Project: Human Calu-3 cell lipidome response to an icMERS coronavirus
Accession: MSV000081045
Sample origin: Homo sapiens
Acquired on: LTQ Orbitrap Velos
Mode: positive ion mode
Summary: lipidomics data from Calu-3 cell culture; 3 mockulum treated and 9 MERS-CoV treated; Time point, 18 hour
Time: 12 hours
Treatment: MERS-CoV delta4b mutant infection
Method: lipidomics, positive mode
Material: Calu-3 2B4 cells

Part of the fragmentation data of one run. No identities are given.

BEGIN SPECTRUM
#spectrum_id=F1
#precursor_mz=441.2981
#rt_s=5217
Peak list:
259.044[25%]
269.207[20%]
301.257[15%]
309.140[27%]
311.181[20%]
315.195[36%]
353.178[29%]
357.236[18%]
359.128[27%]
367.230[23%]
381.174[87%]
383.282[44%]
423.321[100%]
424.319[33%]
END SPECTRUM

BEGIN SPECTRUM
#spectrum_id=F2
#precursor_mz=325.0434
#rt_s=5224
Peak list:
237.141[8%]
243.102[9%]
247.206[8%]
251.230[8%]
265.194[61%]
266.088[13%]
267.106[18%]
279.242[10%]
282.175[7%]
283.285[12%]
289.346[12%]
306.269[28%]
307.348[100%]
308.271[9%]
END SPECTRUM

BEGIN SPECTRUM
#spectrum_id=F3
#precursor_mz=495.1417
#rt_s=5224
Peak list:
259.065[100%]
327.078[13%]
383.141[43%]
439.203[67%]
END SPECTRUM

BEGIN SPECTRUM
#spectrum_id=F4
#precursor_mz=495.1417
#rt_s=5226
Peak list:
259.025[100%]
383.197[5%]
407.339[3%]
410.173[3%]
411.141[2%]
413.299[6%]
435.289[9%]
437.277[6%]
439.221[81%]
476.489[11%]
477.401[23%]
478.420[2%]
END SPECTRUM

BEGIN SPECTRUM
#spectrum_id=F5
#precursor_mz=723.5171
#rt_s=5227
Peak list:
593.450[11%]
599.660[100%]
625.677[15%]
638.568[33%]
639.515[17%]
641.465[12%]
663.496[39%]
664.533[28%]
665.497[37%]
681.633[35%]
687.813[11%]
704.903[26%]
705.800[75%]
706.636[51%]
END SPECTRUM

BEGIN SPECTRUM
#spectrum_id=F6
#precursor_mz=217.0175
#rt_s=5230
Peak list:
59.081[9%]
110.957[4%]
114.139[14%]
114.971[7%]
129.138[5%]
155.035[30%]
157.111[100%]
158.036[17%]
173.115[32%]
175.127[6%]
175.956[7%]
185.157[4%]
199.104[37%]
200.224[5%]
END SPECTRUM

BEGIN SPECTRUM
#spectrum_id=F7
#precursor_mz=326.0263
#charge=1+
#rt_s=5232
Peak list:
98.984[19%]
153.070[13%]
163.034[5%]
215.025[6%]
216.990[7%]
223.995[31%]
224.979[100%]
229.101[5%]
233.036[21%]
249.974[14%]
251.047[10%]
266.006[13%]
266.987[89%]
267.011[11%]
END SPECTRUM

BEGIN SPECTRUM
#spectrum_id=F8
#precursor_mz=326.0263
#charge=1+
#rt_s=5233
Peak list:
133.058[9%]
137.048[10%]
174.963[7%]
197.117[12%]
239.206[6%]
245.142[18%]
250.994[50%]
253.178[11%]
267.048[100%]
267.989[7%]
269.170[8%]
285.126[14%]
308.244[16%]
309.224[47%]
END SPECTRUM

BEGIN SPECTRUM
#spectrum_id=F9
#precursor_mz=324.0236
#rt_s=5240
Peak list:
179.066[26%]
239.074[21%]
263.202[18%]
264.076[45%]
265.094[38%]
266.123[14%]
277.183[10%]
278.255[19%]
279.231[14%]
282.177[11%]
288.356[15%]
305.215[75%]
306.234[100%]
307.262[23%]
END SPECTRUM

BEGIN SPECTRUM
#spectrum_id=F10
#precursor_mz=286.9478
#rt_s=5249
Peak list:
104.936[100%]
177.059[4%]
205.000[11%]
213.028[8%]
226.239[6%]
227.055[9%]
228.080[5%]
228.959[15%]
241.166[3%]
244.035[10%]
245.119[10%]
268.212[12%]
269.133[25%]
270.202[8%]
END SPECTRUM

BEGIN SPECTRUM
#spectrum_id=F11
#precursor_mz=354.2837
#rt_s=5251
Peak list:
102.971[100%]
175.055[58%]
267.160[2%]
268.996[3%]
294.213[2%]
295.125[3%]
296.199[3%]
336.310[19%]
337.283[27%]
END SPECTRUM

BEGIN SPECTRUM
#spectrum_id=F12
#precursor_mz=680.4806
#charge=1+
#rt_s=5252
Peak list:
595.311[35%]
598.432[14%]
599.241[9%]
618.473[10%]
619.916[9%]
620.621[30%]
621.577[32%]
622.616[41%]
623.361[9%]
624.526[55%]
644.539[10%]
661.874[12%]
662.671[100%]
663.687[59%]
END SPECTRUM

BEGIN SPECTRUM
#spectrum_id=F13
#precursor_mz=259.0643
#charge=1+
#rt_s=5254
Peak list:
133.023[5%]
135.143[6%]
137.165[11%]
147.143[9%]
156.926[58%]
171.039[12%]
177.041[33%]
199.174[49%]
203.229[6%]
213.214[5%]
215.152[10%]
217.044[100%]
241.285[61%]
242.278[23%]
END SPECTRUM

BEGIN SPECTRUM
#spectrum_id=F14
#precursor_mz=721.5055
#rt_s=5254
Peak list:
114.046[6%]
146.919[5%]
160.111[5%]
184.073[100%]
185.076[8%]
219.178[6%]
229.096[5%]
230.768[4%]
368.436[5%]
400.999[11%]
410.116[6%]
419.110[5%]
433.405[5%]
507.946[5%]
END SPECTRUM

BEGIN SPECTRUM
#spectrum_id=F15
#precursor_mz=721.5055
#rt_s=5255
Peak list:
183.995[28%]
407.325[11%]
576.634[12%]
597.570[16%]
615.313[13%]
636.369[21%]
639.328[17%]
660.973[19%]
661.612[49%]
663.292[39%]
684.873[16%]
702.773[38%]
703.609[100%]
704.653[29%]
END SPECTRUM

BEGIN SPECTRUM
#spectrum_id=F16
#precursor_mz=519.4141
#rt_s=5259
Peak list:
361.446[6%]
431.216[8%]
434.102[10%]
435.138[9%]
437.223[12%]
445.318[7%]
459.314[37%]
461.422[23%]
473.466[6%]
477.341[6%]
483.045[7%]
484.366[8%]
501.475[100%]
502.427[16%]
END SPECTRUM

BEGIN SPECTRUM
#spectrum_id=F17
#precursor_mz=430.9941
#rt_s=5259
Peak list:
98.984[100%]
104.992[44%]
184.987[4%]
199.836[2%]
208.953[46%]
210.950[22%]
311.295[66%]
312.297[13%]
316.926[5%]
318.922[4%]
320.920[10%]
343.018[4%]
361.025[4%]
389.120[3%]
END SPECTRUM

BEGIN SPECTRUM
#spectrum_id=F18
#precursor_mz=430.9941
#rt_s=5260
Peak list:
208.889[11%]
237.044[23%]
311.333[100%]
312.363[20%]
319.054[28%]
320.899[62%]
349.069[29%]
370.266[8%]
371.238[22%]
373.194[21%]
387.187[8%]
412.401[23%]
413.278[47%]
414.368[12%]
END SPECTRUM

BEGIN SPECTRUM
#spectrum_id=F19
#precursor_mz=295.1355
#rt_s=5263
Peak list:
123.054[6%]
137.126[9%]
151.019[6%]
179.049[21%]
221.162[7%]
234.183[5%]
235.107[28%]
237.046[35%]
249.185[10%]
253.187[9%]
259.209[12%]
276.229[7%]
277.215[100%]
278.124[11%]
END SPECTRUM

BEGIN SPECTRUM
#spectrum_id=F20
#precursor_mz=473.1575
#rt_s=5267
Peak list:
103.076[10%]
104.992[10%]
116.968[16%]
195.036[100%]
227.041[5%]
237.083[27%]
246.873[4%]
263.048[4%]
296.941[8%]
305.096[13%]
319.106[6%]
361.157[54%]
374.010[4%]
417.219[68%]
END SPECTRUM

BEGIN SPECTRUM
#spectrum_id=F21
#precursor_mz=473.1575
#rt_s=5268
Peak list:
195.049[7%]
237.015[100%]
390.980[4%]
399.084[4%]
411.360[5%]
412.451[4%]
413.304[10%]
415.306[8%]
417.270[69%]
429.148[4%]
431.174[4%]
454.378[6%]
455.398[24%]
456.336[5%]
END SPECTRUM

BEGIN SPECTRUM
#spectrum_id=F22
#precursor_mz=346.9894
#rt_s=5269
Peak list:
135.068[16%]
167.113[14%]
187.058[29%]
203.089[14%]
264.961[15%]
273.227[22%]
287.205[42%]
289.116[55%]
303.260[14%]
305.111[23%]
306.021[16%]
311.341[19%]
329.354[100%]
330.348[32%]
END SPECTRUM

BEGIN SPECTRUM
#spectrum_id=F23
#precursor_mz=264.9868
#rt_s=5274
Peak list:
221.993[6%]
222.977[100%]
223.978[34%]
224.979[5%]
241.988[2%]
247.242[4%]
247.971[2%]
264.987[81%]
END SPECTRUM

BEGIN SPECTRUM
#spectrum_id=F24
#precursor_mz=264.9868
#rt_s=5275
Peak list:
95.059[5%]
97.032[7%]
109.084[8%]
123.080[10%]
137.078[8%]
163.045[6%]
167.119[5%]
191.222[7%]
205.132[13%]
207.022[8%]
223.126[6%]
229.240[6%]
246.192[16%]
247.155[100%]
END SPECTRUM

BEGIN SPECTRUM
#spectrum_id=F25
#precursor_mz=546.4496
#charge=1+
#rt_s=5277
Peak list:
447.373[20%]
459.541[5%]
461.228[16%]
462.170[4%]
470.524[5%]
485.787[12%]
486.545[16%]
487.521[10%]
488.342[11%]
489.333[9%]
510.392[4%]
527.810[12%]
528.676[48%]
529.534[100%]
END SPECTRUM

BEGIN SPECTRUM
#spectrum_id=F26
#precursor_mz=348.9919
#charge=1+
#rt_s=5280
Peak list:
191.139[12%]
207.918[9%]
233.230[9%]
261.209[23%]
267.048[40%]
288.229[15%]
289.198[38%]
291.129[22%]
305.344[11%]
307.372[17%]
320.391[11%]
330.375[20%]
331.279[100%]
332.237[10%]
END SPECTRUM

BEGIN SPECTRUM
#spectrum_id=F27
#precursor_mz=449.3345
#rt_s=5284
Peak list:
95.086[60%]
104.992[60%]
105.877[48%]
109.101[75%]
119.986[51%]
123.117[90%]
138.001[100%]
149.024[88%]
150.027[89%]
163.146[57%]
172.888[47%]
179.026[76%]
367.176[62%]
431.430[53%]
END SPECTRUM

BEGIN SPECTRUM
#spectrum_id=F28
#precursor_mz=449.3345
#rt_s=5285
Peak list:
99.037[10%]
141.067[26%]
142.100[19%]
290.143[24%]
291.122[24%]
308.337[12%]
309.248[12%]
367.183[11%]
375.211[10%]
389.333[36%]
391.228[27%]
413.393[15%]
431.408[100%]
432.278[22%]
END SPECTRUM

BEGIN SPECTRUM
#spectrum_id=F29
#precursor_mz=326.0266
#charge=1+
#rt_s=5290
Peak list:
222.994[4%]
223.978[10%]
224.979[42%]
265.005[3%]
266.006[37%]
266.990[100%]
END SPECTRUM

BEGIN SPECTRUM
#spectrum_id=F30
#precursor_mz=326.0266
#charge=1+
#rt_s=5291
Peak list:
193.099[7%]
195.157[9%]
243.944[8%]
265.103[22%]
266.033[100%]
267.154[19%]
268.253[8%]
279.288[7%]
281.291[8%]
284.144[15%]
291.286[8%]
307.234[66%]
308.256[67%]
309.278[23%]
END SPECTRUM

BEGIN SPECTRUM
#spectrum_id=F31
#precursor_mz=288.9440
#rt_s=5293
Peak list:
104.992[100%]
106.086[47%]
107.090[2%]
144.940[2%]
172.972[18%]
174.915[12%]
227.201[25%]
228.203[7%]
229.034[3%]
271.165[4%]
END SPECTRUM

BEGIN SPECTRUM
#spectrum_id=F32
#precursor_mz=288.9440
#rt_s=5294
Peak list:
87.981[14%]
104.946[74%]
106.014[100%]
203.057[7%]
207.094[7%]
227.239[31%]
228.231[17%]
229.077[18%]
231.020[18%]
245.214[9%]
247.229[7%]
270.292[17%]
271.173[42%]
272.204[8%]
END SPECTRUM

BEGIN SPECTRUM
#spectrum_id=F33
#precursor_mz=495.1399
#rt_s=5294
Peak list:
259.065[100%]
383.141[9%]
439.203[39%]
END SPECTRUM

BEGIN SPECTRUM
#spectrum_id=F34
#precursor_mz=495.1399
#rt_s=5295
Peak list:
259.021[100%]
383.250[3%]
409.847[2%]
413.263[7%]
421.438[2%]
435.208[10%]
437.319[4%]
439.235[78%]
476.510[12%]
477.445[15%]
478.492[2%]
END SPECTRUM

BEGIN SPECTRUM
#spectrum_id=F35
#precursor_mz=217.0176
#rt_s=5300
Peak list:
59.084[13%]
115.054[7%]
121.055[6%]
155.060[44%]
157.063[100%]
157.998[12%]
161.178[7%]
173.046[50%]
174.169[14%]
175.047[23%]
189.245[11%]
198.226[9%]
199.114[56%]
199.995[12%]
END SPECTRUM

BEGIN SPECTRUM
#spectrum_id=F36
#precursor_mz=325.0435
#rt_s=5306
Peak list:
181.010[8%]
193.200[7%]
237.130[6%]
243.030[11%]
251.221[8%]
265.080[67%]
266.043[17%]
267.131[24%]
279.273[10%]
283.259[10%]
289.342[15%]
306.215[27%]
307.273[100%]
308.310[10%]
END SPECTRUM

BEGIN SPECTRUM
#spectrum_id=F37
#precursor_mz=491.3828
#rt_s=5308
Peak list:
327.311[7%]
403.214[12%]
409.073[31%]
429.368[7%]
431.360[44%]
432.224[9%]
433.374[25%]
434.346[7%]
445.458[9%]
447.363[12%]
449.262[8%]
455.303[14%]
473.398[100%]
474.432[27%]
END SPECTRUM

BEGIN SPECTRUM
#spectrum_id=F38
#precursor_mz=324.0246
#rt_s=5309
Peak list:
138.001[2%]
222.977[52%]
239.000[8%]
264.004[42%]
264.987[100%]
268.170[2%]
END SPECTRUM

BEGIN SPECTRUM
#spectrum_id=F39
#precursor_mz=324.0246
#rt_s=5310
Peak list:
179.149[15%]
239.087[19%]
250.207[12%]
264.284[41%]
265.140[30%]
266.161[13%]
280.291[12%]
281.168[13%]
282.323[19%]
287.323[12%]
289.326[10%]
305.253[100%]
306.331[80%]
307.254[33%]
END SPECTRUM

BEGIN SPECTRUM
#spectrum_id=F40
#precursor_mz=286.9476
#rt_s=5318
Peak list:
104.907[100%]
177.057[9%]
204.997[8%]
226.174[9%]
227.105[19%]
228.290[5%]
228.940[19%]
230.076[4%]
241.231[8%]
243.182[5%]
245.133[16%]
251.221[7%]
269.217[31%]
270.229[9%]
END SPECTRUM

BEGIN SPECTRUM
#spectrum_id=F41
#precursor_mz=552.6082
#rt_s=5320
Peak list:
296.329[41%]
297.371[8%]
313.203[12%]
352.397[9%]
467.180[12%]
470.230[32%]
471.245[8%]
492.281[19%]
493.272[14%]
494.253[8%]
495.247[7%]
496.298[54%]
534.563[100%]
535.512[100%]
END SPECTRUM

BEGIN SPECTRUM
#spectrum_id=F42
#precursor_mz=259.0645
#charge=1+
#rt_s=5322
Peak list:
156.947[41%]
175.218[9%]
176.974[12%]
198.223[14%]
199.064[20%]
203.224[11%]
213.132[15%]
215.202[15%]
217.044[100%]
227.242[9%]
231.212[10%]
240.167[22%]
241.108[57%]
242.075[25%]
END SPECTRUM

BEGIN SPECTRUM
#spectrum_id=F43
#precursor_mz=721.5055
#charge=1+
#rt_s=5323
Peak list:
156.920[4%]
184.073[100%]
185.076[9%]
368.787[6%]
400.997[7%]
466.766[5%]
485.486[6%]
624.876[6%]
END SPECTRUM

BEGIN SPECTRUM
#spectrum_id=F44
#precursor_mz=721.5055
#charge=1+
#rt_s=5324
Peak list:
184.056[22%]
633.537[22%]
636.296[27%]
637.158[17%]
639.425[21%]
647.573[16%]
660.853[25%]
661.637[75%]
663.681[20%]
685.600[18%]
686.597[14%]
702.733[37%]
703.708[100%]
704.737[41%]
END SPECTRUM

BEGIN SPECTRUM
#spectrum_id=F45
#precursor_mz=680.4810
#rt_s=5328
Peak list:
568.487[10%]
595.298[21%]
596.336[10%]
598.720[14%]
603.563[10%]
620.238[31%]
621.225[23%]
622.393[20%]
623.368[14%]
624.427[21%]
636.699[8%]
644.746[9%]
662.577[100%]
663.468[35%]
END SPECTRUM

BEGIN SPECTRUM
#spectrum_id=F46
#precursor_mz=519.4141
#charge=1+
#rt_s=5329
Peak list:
369.156[6%]
431.457[10%]
434.086[11%]
435.011[11%]
437.263[14%]
445.364[15%]
459.299[45%]
461.208[22%]
473.466[8%]
477.359[7%]
483.651[8%]
484.519[6%]
501.480[100%]
502.464[25%]
END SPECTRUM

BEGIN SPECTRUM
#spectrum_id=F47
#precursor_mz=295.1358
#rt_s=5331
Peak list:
123.024[11%]
139.040[6%]
179.050[20%]
195.200[6%]
207.122[7%]
211.201[6%]
221.210[8%]
235.181[20%]
237.117[36%]
249.238[8%]
253.303[8%]
259.163[12%]
277.232[100%]
278.205[19%]
END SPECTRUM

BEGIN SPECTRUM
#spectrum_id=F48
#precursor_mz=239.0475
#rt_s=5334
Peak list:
116.968[41%]
117.971[18%]
134.979[4%]
138.001[24%]
162.001[12%]
179.027[37%]
180.011[2%]
180.995[16%]
182.154[7%]
195.036[48%]
196.040[100%]
197.041[34%]
222.186[2%]
END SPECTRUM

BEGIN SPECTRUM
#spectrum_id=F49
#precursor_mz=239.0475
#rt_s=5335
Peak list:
123.041[2%]
123.999[3%]
133.110[3%]
178.165[5%]
178.999[72%]
181.059[5%]
182.128[8%]
193.093[3%]
195.000[49%]
195.993[100%]
196.972[37%]
220.126[3%]
221.124[30%]
222.207[6%]
END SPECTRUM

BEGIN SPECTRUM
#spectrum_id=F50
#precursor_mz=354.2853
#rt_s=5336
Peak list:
103.005[100%]
163.189[2%]
175.060[50%]
269.140[2%]
294.273[3%]
295.366[4%]
296.244[3%]
319.290[2%]
336.366[25%]
337.331[27%]
END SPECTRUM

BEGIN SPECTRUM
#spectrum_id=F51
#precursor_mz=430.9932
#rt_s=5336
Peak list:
98.984[100%]
104.992[47%]
132.987[2%]
140.068[2%]
208.953[43%]
210.950[18%]
227.044[2%]
311.295[71%]
312.298[16%]
316.926[4%]
320.917[7%]
343.013[3%]
361.025[4%]
388.177[2%]
END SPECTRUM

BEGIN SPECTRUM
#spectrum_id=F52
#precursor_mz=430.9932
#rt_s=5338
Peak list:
237.025[19%]
311.297[100%]
312.342[27%]
318.916[35%]
320.874[81%]
343.191[13%]
346.147[12%]
349.057[24%]
370.365[10%]
371.304[33%]
373.235[19%]
412.444[16%]
413.414[61%]
414.270[14%]
END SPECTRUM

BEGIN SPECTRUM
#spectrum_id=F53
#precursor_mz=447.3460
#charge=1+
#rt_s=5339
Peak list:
83.088[2%]
85.021[31%]
99.029[24%]
141.044[90%]
148.938[13%]
166.992[3%]
289.032[100%]
307.126[43%]
387.155[4%]
429.357[8%]
431.249[2%]
END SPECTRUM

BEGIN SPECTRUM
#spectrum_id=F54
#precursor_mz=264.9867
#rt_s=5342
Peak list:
221.993[7%]
222.977[100%]
223.978[33%]
224.979[5%]
241.988[3%]
247.242[4%]
264.987[79%]
END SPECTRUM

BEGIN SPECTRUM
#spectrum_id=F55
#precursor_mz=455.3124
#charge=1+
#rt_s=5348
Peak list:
209.081[11%]
267.114[19%]
315.135[33%]
325.263[16%]
329.240[20%]
359.165[11%]
367.260[20%]
371.134[14%]
373.004[37%]
381.300[22%]
395.243[51%]
397.229[28%]
437.410[100%]
438.454[12%]
END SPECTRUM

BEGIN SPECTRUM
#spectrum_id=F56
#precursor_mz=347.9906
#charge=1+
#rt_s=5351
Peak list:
179.193[12%]
186.962[11%]
233.263[11%]
247.185[11%]
251.246[13%]
261.239[23%]
266.967[24%]
289.308[24%]
291.230[35%]
293.269[11%]
302.978[13%]
330.387[30%]
331.351[100%]
332.289[22%]
END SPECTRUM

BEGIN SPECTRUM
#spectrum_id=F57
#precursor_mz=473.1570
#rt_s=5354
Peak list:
103.076[12%]
104.993[11%]
116.967[7%]
123.079[3%]
128.878[3%]
195.036[74%]
237.083[49%]
257.277[3%]
267.181[3%]
296.943[7%]
305.096[3%]
361.158[24%]
363.016[4%]
417.219[100%]
END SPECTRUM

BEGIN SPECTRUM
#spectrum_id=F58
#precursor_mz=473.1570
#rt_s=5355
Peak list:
195.042[8%]
237.024[100%]
387.870[4%]
391.190[8%]
413.108[19%]
415.130[10%]
417.205[80%]
429.087[5%]
431.128[5%]
437.462[5%]
454.411[9%]
455.356[26%]
456.313[8%]
464.958[5%]
END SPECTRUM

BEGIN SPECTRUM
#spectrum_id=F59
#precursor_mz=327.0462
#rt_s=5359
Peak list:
98.984[13%]
163.034[5%]
174.992[6%]
197.079[3%]
216.990[4%]
223.995[14%]
224.979[35%]
233.036[3%]
245.149[3%]
249.974[8%]
266.006[18%]
266.987[100%]
267.011[22%]
267.993[6%]
END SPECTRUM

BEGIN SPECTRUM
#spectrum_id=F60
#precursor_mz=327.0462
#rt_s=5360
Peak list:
122.994[10%]
133.121[9%]
137.091[10%]
183.063[8%]
197.084[19%]
245.041[17%]
251.004[55%]
253.127[12%]
267.057[100%]
284.229[8%]
285.268[19%]
308.186[22%]
309.252[52%]
310.342[15%]
END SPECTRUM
